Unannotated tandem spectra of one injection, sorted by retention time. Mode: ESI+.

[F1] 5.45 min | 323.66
m/z        I(rel)
120.14     21.56
136.93     43.51
209.15     100.00
210.15     29.74
210.96     31.23
233.19     28.61
234.60     22.30
235.10     19.70
241.01     21.19
248.98     20.07
252.10     19.70
252.92     20.07
254.24     24.90
258.00     22.68
262.91     24.90
263.88     21.56
273.91     19.70
290.91     20.81
294.91     26.76
297.92     22.30
304.88     23.05
321.28     46.09

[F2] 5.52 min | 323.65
m/z        I(rel)
112.77     43.16
129.52     45.31
136.93     100.00
179.15     87.79
180.95     41.72
233.89     39.58
234.91     75.54
236.59     44.60
238.92     42.46
245.10     45.31
252.10     41.02
261.11     69.04
263.62     38.84
263.87     43.16
274.87     48.93
281.11     50.34
285.65     46.75
286.97     44.60
289.63     41.02
293.12     42.46
299.23     38.84
299.61     39.58

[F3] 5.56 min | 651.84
m/z        I(rel)
68.87      11.07
235.20     14.89
296.92     10.26
310.88     16.30
375.32     10.66
437.19     100.00
437.25     13.68
438.20     27.37
439.19     13.07
439.21     11.87
444.48     10.66
514.71     10.86
524.13     10.86
580.23     10.26
608.28     16.50
608.81     22.74
618.26     10.46
634.26     19.52
634.29     37.62
635.27     12.48
649.32     12.88
650.33     12.07

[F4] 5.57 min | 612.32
m/z        I(rel)
80.44      34.67
120.97     30.10
168.08     29.54
171.12     30.69
176.99     34.67
184.07     78.42
185.97     33.52
208.00     100.00
211.15     30.69
261.08     34.67
325.09     35.23
331.26     32.96
347.26     40.33
373.96     30.69
405.29     58.54
407.09     37.50
412.33     31.81
437.19     36.94
445.31     30.10
518.88     34.67
525.26     38.65
612.29     33.52

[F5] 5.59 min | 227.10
m/z        I(rel)
47.21      24.18
99.98      24.65
119.05     22.79
120.96     25.59
131.46     25.59
134.57     25.59
138.96     86.52
140.16     24.18
142.94     23.25
144.00     21.40
156.92     26.51
164.93     25.59
165.42     36.74
166.96     100.00
167.97     23.25
170.05     24.18
173.93     46.97
181.07     21.40
182.94     25.12
184.97     30.69
186.46     24.18
187.95     24.65

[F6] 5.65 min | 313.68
m/z        I(rel)
129.89     29.35
136.93     43.29
157.04     32.35
162.95     100.00
179.14     61.67
182.60     30.83
184.08     29.35
201.02     47.75
214.92     49.76
233.91     33.33
234.43     31.84
236.39     32.35
258.90     68.16
262.32     30.83
263.12     36.33
263.93     29.86
267.13     36.82
276.91     41.28
278.92     28.86
281.21     29.35
281.89     31.84
294.92     33.33

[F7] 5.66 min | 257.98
m/z        I(rel)
53.47      16.31
84.95      15.71
97.96      15.10
105.54     17.52
123.12     15.71
124.98     17.22
133.06     19.03
140.91     26.29
157.02     15.10
158.93     26.88
172.90     16.61
175.91     16.92
180.00     15.71
191.94     16.61
198.93     100.00
202.40     18.43
203.37     16.61
209.57     16.61
212.91     27.49
216.93     34.74
219.93     18.43
236.94     16.31

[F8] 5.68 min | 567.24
m/z        I(rel)
115.73     31.32
119.10     31.32
264.97     100.00
267.17     58.01
277.06     32.67
282.98     53.32
284.13     32.67
300.99     35.33
307.17     45.34
328.54     39.33
357.02     54.00
359.01     56.01
361.85     32.01
385.17     32.01
418.12     33.33
437.19     50.68
444.54     39.33
506.85     34.67
507.23     32.01
507.49     37.99
542.38     33.33
567.22     75.34

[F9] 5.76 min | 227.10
m/z        I(rel)
69.69      28.05
92.06      25.93
101.96     24.87
109.07     25.93
114.04     36.50
120.96     24.87
121.11     23.80
122.95     32.81
134.04     29.10
138.97     100.00
140.99     24.34
144.00     51.86
146.92     26.46
156.42     33.33
158.91     31.23
166.96     85.69
173.93     28.05
174.98     31.74
184.97     86.77
185.13     28.56
191.94     26.98
212.14     29.64

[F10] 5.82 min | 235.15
m/z        I(rel)
120.95     25.85
134.94     35.96
146.94     19.10
158.10     19.10
164.93     24.72
174.98     20.23
180.92     37.08
182.94     20.97
186.40     19.47
191.95     26.98
198.93     100.00
200.92     52.83
200.94     22.47
203.92     24.72
206.93     19.10
208.93     28.10
210.93     22.47
214.92     25.85
216.94     86.52
217.93     19.10
218.94     25.46
234.96     22.85

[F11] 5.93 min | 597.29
m/z        I(rel)
112.99     20.92
159.00     35.69
174.01     17.54
197.79     18.77
199.03     38.77
219.02     24.61
262.08     18.46
275.04     36.62
276.13     32.62
278.64     18.46
315.16     100.00
316.17     27.69
317.17     17.54
333.18     21.23
359.69     15.70
394.05     20.92
449.49     16.61
471.03     17.24
500.31     17.54
506.55     17.24
551.24     29.54
552.27     16.92

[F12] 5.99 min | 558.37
m/z        I(rel)
152.53     6.54
156.03     6.54
261.61     5.92
284.62     7.58
284.89     6.65
298.65     6.23
305.94     6.34
333.82     5.92
340.22     6.02
341.07     5.92
360.08     5.92
371.45     6.02
383.18     5.92
399.25     17.24
404.64     5.61
455.25     18.38
455.31     7.68
456.24     9.86
466.31     6.23
499.26     100.00
500.27     34.47
501.28     6.65

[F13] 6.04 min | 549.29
m/z        I(rel)
83.57      32.71
100.28     38.89
104.10     37.04
159.00     61.13
171.00     33.33
184.07     54.93
184.62     33.33
195.01     35.79
201.00     33.33
275.04     51.86
285.18     44.43
287.66     40.11
292.41     33.96
327.18     100.00
338.64     34.57
341.21     33.96
367.20     33.33
423.18     34.57
427.56     33.96
457.55     35.18
527.73     36.43
536.02     36.43

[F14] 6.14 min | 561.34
m/z        I(rel)
104.11     7.17
113.00     6.84
139.04     5.61
147.11     7.01
181.26     5.11
184.07     31.57
185.07     6.27
267.13     4.86
291.64     5.03
292.16     4.86
293.07     5.36
303.65     6.35
304.14     5.61
317.17     13.93
317.20     6.93
368.19     4.95
368.67     5.36
385.27     6.02
386.29     6.35
387.31     6.60
503.20     5.52
561.30     100.00

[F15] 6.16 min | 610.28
m/z        I(rel)
61.91      15.94
104.10     27.81
146.99     14.69
194.48     15.94
298.98     14.69
345.19     17.81
363.60     15.00
367.20     17.50
369.21     21.25
370.21     17.19
407.18     18.43
471.29     15.00
483.25     18.75
503.19     44.68
505.20     100.00
514.16     18.13
515.03     19.37
515.16     16.25
523.21     23.12
525.20     16.56
543.34     23.75
549.09     15.00

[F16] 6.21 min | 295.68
m/z        I(rel)
104.11     100.00
121.52     41.80
122.12     44.02
131.09     61.96
140.54     88.82
143.56     42.53
149.55     67.92
156.04     50.00
159.06     45.53
160.07     48.51
166.97     42.53
185.00     41.04
189.07     43.29
195.14     45.53
203.01     41.04
218.38     42.53
232.60     45.53
239.96     52.25
240.11     58.20
247.37     49.24
252.94     46.26
260.92     65.67

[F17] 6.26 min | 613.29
m/z        I(rel)
104.11     64.01
183.00     30.49
184.08     45.00
193.13     25.00
214.99     28.49
300.66     28.49
324.63     26.49
343.55     25.49
356.59     26.00
366.65     25.00
375.30     26.00
505.20     81.49
505.71     47.00
506.21     35.01
507.23     34.01
544.55     25.49
567.43     28.49
583.41     32.50
595.24     100.00
596.23     27.00
596.26     27.49
597.22     31.01

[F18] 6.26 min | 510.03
m/z        I(rel)
104.11     100.00
158.99     53.17
184.08     78.71
217.48     60.64
240.10     53.17
273.87     51.07
300.67     59.57
304.68     58.50
313.65     69.14
361.03     53.17
369.86     54.25
370.14     55.32
375.02     51.07
410.54     65.97
412.07     56.40
429.87     55.32
437.80     53.17
462.59     73.39
471.04     51.07
474.65     59.57
508.22     60.64
508.32     51.07

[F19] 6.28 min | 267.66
m/z        I(rel)
49.94      22.13
55.26      20.15
85.55      22.13
111.52     38.72
112.99     21.73
120.52     100.00
125.00     24.11
125.02     33.18
129.52     41.48
131.00     29.22
138.53     47.80
140.96     23.71
149.11     20.95
157.04     22.13
157.54     20.95
194.92     49.00
197.04     21.34
201.47     24.50
203.13     23.32
213.42     29.22
230.93     21.34
231.43     26.49

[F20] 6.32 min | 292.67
m/z        I(rel)
104.11     42.14
112.99     41.70
113.51     28.08
120.52     62.11
125.00     37.87
129.52     36.60
130.03     25.10
131.00     37.45
136.93     28.93
138.53     48.93
139.53     24.68
148.54     64.26
157.54     47.66
166.06     29.37
184.08     49.37
192.96     28.93
209.59     26.81
224.91     28.93
233.92     27.25
239.95     25.95
240.10     100.00
290.88     49.37

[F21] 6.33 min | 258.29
m/z        I(rel)
80.74      45.75
106.96     57.47
107.06     48.93
109.29     56.40
110.99     50.00
114.03     55.32
139.88     48.93
164.93     46.80
173.11     46.80
192.34     50.00
195.91     51.07
198.92     50.00
200.93     100.00
216.95     68.07
217.93     50.00
218.41     54.25
218.93     58.50
220.95     56.40
234.95     50.00
235.95     55.32
236.94     82.96
255.13     55.32

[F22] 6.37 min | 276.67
m/z        I(rel)
111.51     56.35
129.52     60.40
134.94     45.68
148.53     100.00
149.03     32.98
149.05     31.47
152.95     33.50
156.54     31.47
157.54     59.38
158.04     31.47
158.54     30.96
167.18     39.09
180.96     38.06
184.08     56.84
198.93     59.86
199.93     48.73
214.01     32.98
216.94     64.45
217.94     47.19
234.96     81.20
237.12     60.40
255.14     44.65

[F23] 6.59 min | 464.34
m/z        I(rel)
151.40     13.43
155.01     26.22
159.41     13.43
254.40     13.22
265.46     12.59
273.33     12.59
292.30     100.00
293.30     31.35
310.27     13.00
310.31     46.26
311.08     12.59
311.31     16.20
324.85     14.50
346.80     12.59
347.83     13.22
359.60     12.59
383.16     15.36
390.28     15.78
401.18     13.43
401.22     12.59
419.18     14.93
457.80     14.28

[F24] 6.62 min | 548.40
m/z        I(rel)
109.17     7.96
124.13     6.84
147.12     7.21
174.16     7.09
174.95     7.59
184.07     100.00
185.07     22.63
266.64     6.84
267.46     6.71
333.12     7.09
352.89     7.21
357.67     7.96
386.50     6.96
393.80     6.96
424.49     7.59
441.20     15.30
443.31     8.46
459.31     62.55
460.31     30.10
461.32     7.71
502.27     8.83
546.37     10.57

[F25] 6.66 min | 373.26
m/z        I(rel)
98.98      58.98
105.04     58.01
112.99     54.98
203.93     50.00
206.49     58.98
224.06     56.01
232.93     45.00
253.90     52.00
254.88     79.98
259.91     52.00
260.91     50.98
272.89     58.01
277.90     46.00
293.32     50.00
294.87     45.00
297.90     45.00
304.05     62.01
308.87     56.01
330.86     54.00
346.07     46.00
354.90     100.00
361.88     52.98

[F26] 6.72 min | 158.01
m/z        I(rel)
88.95      86.38
97.96      87.26
100.96     41.82
106.97     51.81
107.46     40.92
115.06     29.10
115.97     45.46
116.46     44.56
116.93     77.29
116.95     35.45
120.93     35.45
120.95     32.74
124.94     42.72
124.97     100.00
133.98     51.81
134.94     50.00
138.96     41.82
141.07     62.74
142.07     35.45
148.95     33.64
150.95     30.91
157.96     35.45

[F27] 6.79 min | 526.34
m/z        I(rel)
92.05      6.07
98.98      6.82
109.10     9.32
111.11     5.96
147.54     6.18
155.01     23.51
155.04     6.18
158.17     6.07
173.02     17.66
184.08     10.94
267.27     10.40
278.39     5.96
312.62     6.50
341.22     5.96
341.31     100.00
342.31     15.71
354.31     13.76
386.83     6.29
390.86     6.29
421.84     6.82
456.81     6.50
524.40     14.51

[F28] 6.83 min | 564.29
m/z        I(rel)
178.12     25.42
185.08     28.25
251.56     29.37
254.57     36.72
270.31     24.29
275.17     24.85
277.10     38.99
297.20     33.33
309.86     29.93
333.87     24.29
336.18     24.29
341.22     24.85
423.40     27.69
446.00     33.89
446.87     28.25
451.28     30.52
455.13     26.56
459.23     79.10
460.23     26.56
477.24     41.24
561.40     35.03
562.38     100.00

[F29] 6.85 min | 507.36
m/z        I(rel)
105.12     9.92
244.13     11.61
264.38     10.11
275.52     11.80
275.88     10.49
288.88     9.17
292.60     9.74
323.00     12.17
338.17     9.92
341.31     12.36
350.89     9.92
371.58     9.17
394.82     10.86
399.33     8.80
415.56     10.30
446.25     9.17
453.73     9.74
461.26     9.17
462.27     16.10
504.41     10.49
507.33     100.00
507.39     15.92

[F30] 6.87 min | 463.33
m/z        I(rel)
104.11     12.04
143.08     11.38
201.08     9.84
214.46     10.28
263.88     13.13
281.18     10.28
284.92     15.76
289.09     10.06
313.58     10.28
320.38     12.04
337.16     19.91
340.05     11.16
364.85     11.16
367.83     10.72
371.23     10.06
377.99     12.92
380.19     10.50
396.66     10.06
418.44     11.60
426.16     10.94
438.23     10.72
463.30     100.00

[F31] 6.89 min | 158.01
m/z        I(rel)
50.67      57.03
55.63      24.44
88.95      50.39
97.97      40.75
106.96     32.59
108.44     8.89
115.97     30.37
116.05     28.15
116.93     100.00
116.96     35.55
118.35     35.55
120.93     28.88
121.95     39.99
122.93     36.30
122.96     45.92
124.98     34.08
131.08     11.85
133.99     38.53
134.94     25.20
135.64     13.33
138.95     34.81
150.95     25.20

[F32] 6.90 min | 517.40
m/z        I(rel)
137.00     6.94
144.52     10.41
226.16     7.42
293.86     6.31
300.30     8.51
302.45     9.94
317.13     9.47
330.54     8.36
332.61     9.47
388.81     7.26
395.99     6.94
411.19     6.94
415.82     7.73
424.83     7.42
437.95     8.99
442.12     7.73
454.82     8.83
498.79     6.62
515.35     8.20
517.37     100.00
517.44     7.73
517.54     6.94

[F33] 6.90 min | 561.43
m/z        I(rel)
111.08     13.17
140.14     11.16
162.95     11.83
170.38     11.61
195.00     20.76
205.13     11.38
236.93     10.94
266.07     11.38
266.28     14.06
279.93     10.94
282.01     11.61
290.90     10.49
321.04     11.16
332.89     10.94
365.30     10.71
390.80     12.72
406.87     11.61
463.77     13.39
477.23     12.50
493.84     11.61
561.40     100.00
561.48     21.42

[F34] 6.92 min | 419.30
m/z        I(rel)
113.07     15.08
127.04     12.43
204.50     13.23
214.92     12.96
226.38     19.31
233.20     13.49
252.86     14.03
282.87     14.28
308.85     12.96
316.22     12.70
316.68     12.96
321.22     14.82
327.89     13.49
335.21     13.76
337.49     14.28
343.20     25.66
353.84     12.70
362.22     12.70
369.24     23.01
372.02     14.82
380.17     13.76
419.27     100.00

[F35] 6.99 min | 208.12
m/z        I(rel)
46.44      43.12
112.99     100.00
113.96     46.56
117.07     45.68
121.00     51.71
121.95     41.38
122.97     62.06
131.00     44.82
132.09     41.38
133.11     55.18
137.00     40.53
138.97     98.29
140.92     53.47
148.95     50.00
156.97     40.53
162.08     43.97
166.96     71.53
174.48     43.97
182.94     41.38
184.10     45.68
194.91     82.76
205.06     41.38

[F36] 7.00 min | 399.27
m/z        I(rel)
89.36      54.93
148.54     56.05
157.54     100.00
162.95     61.52
169.02     62.65
206.56     54.93
217.51     57.18
271.11     68.16
272.90     70.36
276.35     53.86
286.58     56.05
299.69     60.45
314.62     65.97
316.89     54.93
318.86     65.97
328.87     78.03
331.97     56.05
340.36     57.18
340.91     56.05
341.03     54.93
364.87     72.56
390.82     52.78

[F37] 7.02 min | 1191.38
m/z        I(rel)
53.37      14.14
85.32      14.14
96.84      10.21
142.02     10.47
215.94     11.25
227.86     11.52
245.52     10.73
249.22     12.04
270.23     11.78
270.32     100.00
271.32     52.88
279.35     12.30
431.33     10.99
466.33     19.37
467.33     26.95
488.32     29.05
489.31     11.25
546.36     10.47
551.37     13.09
922.00     13.88
922.99     12.56
1105.43    12.56

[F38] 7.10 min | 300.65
m/z        I(rel)
77.93      41.53
94.23      52.54
111.51     44.92
136.15     40.67
136.94     66.94
138.53     43.21
139.01     42.38
149.56     55.91
157.54     74.56
161.96     41.53
167.04     45.75
175.93     46.61
188.56     46.61
212.92     80.52
214.99     44.92
222.91     44.92
230.93     100.00
232.89     44.07
232.95     43.21
251.90     52.54
271.61     41.53
288.89     43.21

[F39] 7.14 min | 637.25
m/z        I(rel)
119.09     19.03
165.46     19.03
177.12     19.47
184.08     30.98
243.92     19.91
270.88     18.14
285.33     18.14
312.09     21.68
342.12     24.34
369.17     23.01
446.87     23.45
473.03     28.76
479.06     19.03
479.23     19.47
514.19     18.58
526.26     19.03
548.76     19.47
588.27     21.68
593.22     20.80
594.25     19.47
594.34     25.22
637.21     100.00

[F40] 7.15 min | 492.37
m/z        I(rel)
155.00     7.50
177.01     7.23
179.97     6.72
184.07     10.47
223.23     7.37
237.26     7.37
271.00     6.85
293.63     7.23
301.63     7.50
319.69     7.88
320.33     100.00
321.33     40.70
333.83     7.37
338.34     32.93
349.17     7.50
357.88     8.40
394.82     8.40
412.82     8.78
418.31     10.21
470.28     9.95
474.33     13.18
492.35     7.62

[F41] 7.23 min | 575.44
m/z        I(rel)
104.11     9.98
104.12     6.19
123.08     6.08
201.03     6.99
228.98     12.38
242.92     5.85
263.05     5.96
324.89     6.08
349.25     7.23
369.12     5.96
390.30     6.08
391.31     6.65
393.36     6.65
423.28     5.96
451.31     6.08
485.23     10.44
503.25     11.13
504.26     7.11
521.26     10.21
522.27     8.72
531.31     5.85
575.41     100.00

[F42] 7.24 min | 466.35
m/z        I(rel)
101.02     19.92
138.53     21.88
221.12     28.12
223.04     20.31
227.10     20.31
237.07     19.92
244.92     21.48
266.90     21.88
294.32     100.00
295.32     30.08
296.32     25.78
296.36     21.48
312.32     33.98
319.13     19.14
327.87     21.48
350.33     23.05
351.36     21.88
358.06     22.27
383.87     23.05
391.16     26.95
402.86     19.53
410.82     28.52

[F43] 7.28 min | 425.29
m/z        I(rel)
130.07     80.62
131.00     100.00
139.01     41.80
146.11     41.04
149.58     40.31
155.48     41.80
159.11     71.63
175.09     38.79
175.60     64.94
195.10     38.79
226.91     40.31
311.31     41.04
312.07     46.26
338.81     44.78
357.02     41.04
364.89     42.53
367.20     85.06
368.20     77.59
394.00     41.80
405.29     39.55
410.82     43.29
425.28     45.53

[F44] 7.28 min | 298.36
m/z        I(rel)
57.10      23.93
76.65      19.65
83.44      20.94
121.09     23.93
122.91     23.07
129.11     18.80
139.01     20.94
140.92     40.16
158.93     18.37
194.91     21.79
205.10     22.22
212.91     22.22
212.93     37.60
214.97     23.93
220.67     18.37
222.90     24.35
228.99     18.80
230.93     24.35
237.12     20.94
251.39     23.50
296.19     20.08
298.34     100.00

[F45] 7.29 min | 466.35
m/z        I(rel)
175.09     31.05
207.03     27.37
219.13     28.42
233.04     27.91
238.04     27.37
249.05     25.78
251.10     24.21
279.29     27.37
283.90     30.52
294.32     100.00
295.31     30.00
295.33     41.06
319.20     24.21
323.39     28.96
349.16     28.96
363.29     24.21
376.29     25.27
383.61     25.78
390.97     25.78
391.17     51.56
393.17     25.78
448.26     31.57

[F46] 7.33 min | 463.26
m/z        I(rel)
112.02     7.59
117.37     7.59
131.00     7.59
155.01     10.21
209.61     8.37
268.65     9.95
291.16     8.12
293.11     14.53
294.32     8.25
306.11     7.46
320.88     7.07
343.20     100.00
344.19     16.75
353.02     7.33
360.86     8.77
361.21     10.73
362.29     7.20
367.19     9.30
367.20     9.03
391.18     9.55
437.26     9.30
447.24     14.79

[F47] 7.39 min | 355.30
m/z        I(rel)
93.08      31.64
94.06      33.33
124.06     32.20
142.60     28.25
178.10     30.52
192.97     28.25
195.70     32.76
207.96     26.56
211.95     29.93
221.44     28.81
222.91     25.98
226.08     29.37
232.42     29.93
243.87     35.60
245.07     28.25
248.14     29.37
271.88     25.98
284.85     27.12
304.59     28.81
306.58     28.25
319.19     28.81
355.28     100.00

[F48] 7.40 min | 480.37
m/z        I(rel)
104.11     37.26
124.09     17.65
135.06     20.40
155.08     19.21
163.98     17.65
179.13     20.40
181.09     19.21
271.58     21.96
306.70     18.82
308.33     100.00
312.58     20.79
313.08     23.93
321.19     20.40
326.34     17.26
333.89     24.32
343.20     21.57
348.69     18.43
372.03     17.65
378.85     18.82
386.84     17.65
393.47     17.26
421.81     17.65

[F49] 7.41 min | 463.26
m/z        I(rel)
127.11     12.34
149.01     10.39
199.04     11.04
209.09     10.39
225.03     10.17
226.01     16.46
234.07     11.69
263.89     11.25
271.18     10.82
287.14     10.61
291.18     10.39
294.32     18.84
308.09     10.61
311.07     11.47
312.34     11.25
343.07     10.39
343.20     100.00
344.20     25.32
361.21     12.55
364.83     10.82
368.96     10.82
447.25     15.37

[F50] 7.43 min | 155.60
m/z        I(rel)
52.30      7.10
57.11      30.76
88.95      38.45
96.09      19.53
97.96      100.00
97.99      8.28
106.97     37.87
106.99     28.39
107.31     7.69
107.63     8.28
107.89     3.55
110.07     33.72
124.00     21.30
124.97     52.69
125.47     26.03
133.98     53.27
134.94     46.75
135.56     17.16
138.96     15.38
152.95     21.30

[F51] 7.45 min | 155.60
m/z        I(rel)
88.95      63.09
97.00      34.62
97.96      100.00
97.99      36.91
99.37      27.69
105.94     30.00
106.96     79.98
106.99     84.62
107.96     43.85
115.97     49.22
116.46     41.53
116.93     28.47
116.98     57.71
119.27     36.91
124.97     41.53
133.99     52.29
134.47     28.47
134.94     32.30
134.99     43.07
138.95     31.54
143.49     39.99
145.48     40.77

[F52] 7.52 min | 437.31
m/z        I(rel)
97.07      35.38
107.08     34.01
147.04     32.64
181.02     38.77
182.62     35.38
252.49     40.82
266.28     51.03
285.12     31.30
298.03     35.38
313.21     32.64
319.20     34.01
332.87     49.66
341.18     93.90
341.22     31.30
342.19     40.82
349.19     76.86
350.21     40.14
360.86     39.45
372.84     37.43
403.28     100.00
404.28     45.58
416.85     31.98

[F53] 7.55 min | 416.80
m/z        I(rel)
119.09     24.49
148.54     26.54
149.09     31.64
233.91     35.72
259.06     25.51
260.66     27.05
265.67     27.54
269.65     39.28
270.17     25.00
271.67     29.08
273.65     27.54
294.87     26.54
302.88     43.36
333.86     39.28
341.18     36.74
347.20     35.21
369.21     100.00
372.19     26.54
373.20     41.33
389.87     26.54
401.25     30.62
416.80     27.54

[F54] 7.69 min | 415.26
m/z        I(rel)
66.43      12.95
114.97     12.95
125.02     12.18
215.05     13.99
283.02     16.58
284.88     14.77
289.08     12.43
295.19     100.00
296.20     42.75
296.23     13.21
302.04     12.95
312.83     12.43
313.21     24.61
331.21     22.80
335.88     13.48
339.80     13.99
344.21     26.95
359.19     17.61
366.77     12.70
369.22     23.32
378.35     14.77
385.20     12.43

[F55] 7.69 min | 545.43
m/z        I(rel)
208.20     20.96
231.06     25.32
235.06     25.76
259.89     20.96
273.15     25.32
311.46     20.52
312.46     21.40
334.58     27.08
334.86     21.84
339.47     25.32
341.98     28.83
362.79     21.84
370.47     20.09
386.63     21.84
387.11     20.09
421.01     26.64
433.93     29.25
451.51     30.57
461.94     26.20
488.82     24.02
498.51     25.76
545.40     100.00

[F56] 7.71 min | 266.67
m/z        I(rel)
52.04      22.55
92.06      27.44
95.35      22.06
118.92     37.74
118.94     28.44
120.94     26.95
128.00     20.09
136.93     100.00
146.12     27.44
174.95     26.46
176.97     21.08
179.07     24.51
180.09     25.98
185.11     20.59
194.90     22.06
204.42     24.51
221.94     28.44
229.07     20.59
229.96     23.03
230.93     28.44
231.43     21.08
239.85     20.59

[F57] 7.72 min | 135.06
m/z        I(rel)
88.96      59.13
90.95      43.02
106.06     41.94
116.94     100.00
120.09     49.46
121.09     33.33

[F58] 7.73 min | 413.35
m/z        I(rel)
45.78      4.58
126.07     5.43
136.93     5.99
166.05     5.24
182.97     4.30
187.70     6.83
196.09     4.77
221.47     5.05
226.52     4.86
266.06     4.58
279.06     5.89
295.19     9.92
311.84     5.15
313.20     12.44
314.22     4.40
314.83     4.58
352.86     4.40
369.21     7.95
370.20     6.55
370.88     6.27
413.32     100.00
413.38     11.22

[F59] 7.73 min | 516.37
m/z        I(rel)
61.78      17.29
107.08     16.17
132.08     30.15
169.15     16.17
176.99     23.16
178.01     25.73
179.09     15.81
183.05     19.12
195.00     16.54
198.15     16.54
212.91     22.79
257.12     16.17
300.91     18.38
335.66     16.91
369.04     20.59
397.94     17.29
418.84     18.02
439.12     16.54
455.31     17.65
456.31     18.75
473.29     100.00
474.31     67.29

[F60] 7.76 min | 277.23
m/z        I(rel)
53.46      34.03
82.20      43.26
117.06     34.03
123.07     44.68
128.07     34.74
128.81     41.14
136.94     31.20
144.09     52.49
149.02     47.51
155.93     31.20
157.10     32.62
159.08     31.91
167.09     42.55
172.56     31.20
180.92     32.62
194.12     31.91
198.93     53.17
203.90     31.91
216.94     100.00
231.93     39.01
242.89     38.31
252.97     36.89

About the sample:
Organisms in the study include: Acropora yongei, Pocillopora damicornis, Bryopsis, Halimeda
MS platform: maXis
Study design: Laboratory experiment in which the coral Acropora yongei was placed in direct and indirect interaction with two algae species, another coral species, and cold temperature. The design tests how these interactions alter coral and algal metabolite profiles.
Method: maXis instrument
Project: coral-algae laboratory interaction experiments
Tags: coral, algae
MassIVE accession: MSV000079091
